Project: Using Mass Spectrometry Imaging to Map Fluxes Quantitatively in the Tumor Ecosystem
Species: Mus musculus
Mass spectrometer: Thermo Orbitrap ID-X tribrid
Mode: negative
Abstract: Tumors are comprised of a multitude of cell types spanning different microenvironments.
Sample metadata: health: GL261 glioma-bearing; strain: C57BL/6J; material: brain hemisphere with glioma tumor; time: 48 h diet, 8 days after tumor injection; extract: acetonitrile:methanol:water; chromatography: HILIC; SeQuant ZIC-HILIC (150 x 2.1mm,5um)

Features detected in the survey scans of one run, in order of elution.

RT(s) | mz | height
377 | 151.056 | 6.8e3
377 | 78.967 | 5.4e3
377 | 408.166 | 4.9e3
377 | 98.025 | 4.6e3
377 | 410.191 | 4.5e3
377 | 622.190 | 4.3e3
377 | 149.049 | 4.0e3
377 | 178.035 | 3.6e3
377 | 311.077 | 2.4e3
377 | 165.040 | 2.3e3
377 | 130.066 | 2.0e3
377 | 68.996 | 1.8e3
378 | 129.039 | 2.2e4
378 | 103.004 | 1.5e4
378 | 662.104 | 1.3e4
378 | 181.045 | 1.2e4
378 | 129.019 | 1.1e4
378 | 667.114 | 9.5e3
378 | 672.133 | 8.0e3
378 | 793.172 | 4.4e3
378 | 148.080 | 3.9e3
378 | 674.143 | 3.7e3
378 | 173.009 | 3.0e3
378 | 87.036 | 2.5e3
378 | 155.001 | 2.0e3
378 | 87.045 | 1.9e3
380 | 192.070 | 3.1e4
380 | 103.059 | 3.0e4
380 | 128.035 | 2.2e4
380 | 191.066 | 1.6e4
380 | 172.041 | 8.2e3
380 | 190.063 | 7.9e3
380 | 179.038 | 7.5e3
380 | 173.044 | 7.1e3
380 | 149.050 | 7.0e3
380 | 131.026 | 5.9e3
380 | 130.023 | 5.6e3
380 | 108.012 | 5.5e3
380 | 170.034 | 4.2e3
380 | 188.056 | 3.8e3
380 | 545.071 | 3.1e3
382 | 150.077 | 2.2e4
382 | 323.107 | 7.7e3
382 | 322.103 | 7.5e3
382 | 171.038 | 6.4e3
382 | 135.030 | 4.6e3
382 | 231.062 | 3.9e3
382 | 319.094 | 3.2e3
382 | 189.040 | 3.2e3
382 | 93.019 | 3.1e3
383 | 150.056 | 3.9e4
383 | 321.101 | 7.1e3
383 | 320.098 | 6.9e3
383 | 324.111 | 5.4e3
385 | 149.061 | 7.1e3
385 | 151.068 | 6.6e3
390 | 129.058 | 3.2e4
390 | 310.090 | 2.8e4
390 | 128.055 | 1.7e4
390 | 75.962 | 1.3e4
390 | 127.051 | 1.1e4
390 | 152.046 | 1.0e4
390 | 121.041 | 8.3e3
390 | 170.053 | 6.3e3
392 | 174.046 | 3.2e4
392 | 117.057 | 2.3e4
392 | 180.069 | 2.0e4
392 | 93.001 | 1.9e4
392 | 309.087 | 1.5e4
392 | 308.083 | 1.4e4
392 | 96.977 | 1.3e4
392 | 101.024 | 1.3e4
392 | 174.050 | 1.2e4
392 | 179.066 | 1.1e4
392 | 78.967 | 9.6e3
392 | 156.030 | 9.5e3
392 | 134.056 | 9.2e3
392 | 149.069 | 8.9e3
392 | 281.248 | 7.4e3
392 | 365.135 | 7.2e3
392 | 99.020 | 7.2e3
394 | 179.063 | 3.5e4
394 | 173.497 | 3.0e4
394 | 178.060 | 3.0e4
394 | 162.050 | 3.0e4
394 | 95.980 | 2.6e4
394 | 112.986 | 2.4e4
394 | 377.091 | 2.2e4
394 | 379.097 | 2.0e4
394 | 537.172 | 1.9e4
394 | 380.101 | 1.9e4
394 | 312.097 | 1.7e4
394 | 161.047 | 1.6e4
394 | 115.004 | 1.6e4
394 | 177.057 | 1.5e4
394 | 117.010 | 1.4e4
394 | 179.067 | 1.4e4
394 | 77.970 | 1.3e4
394 | 363.127 | 9.7e3
394 | 92.022 | 9.0e3
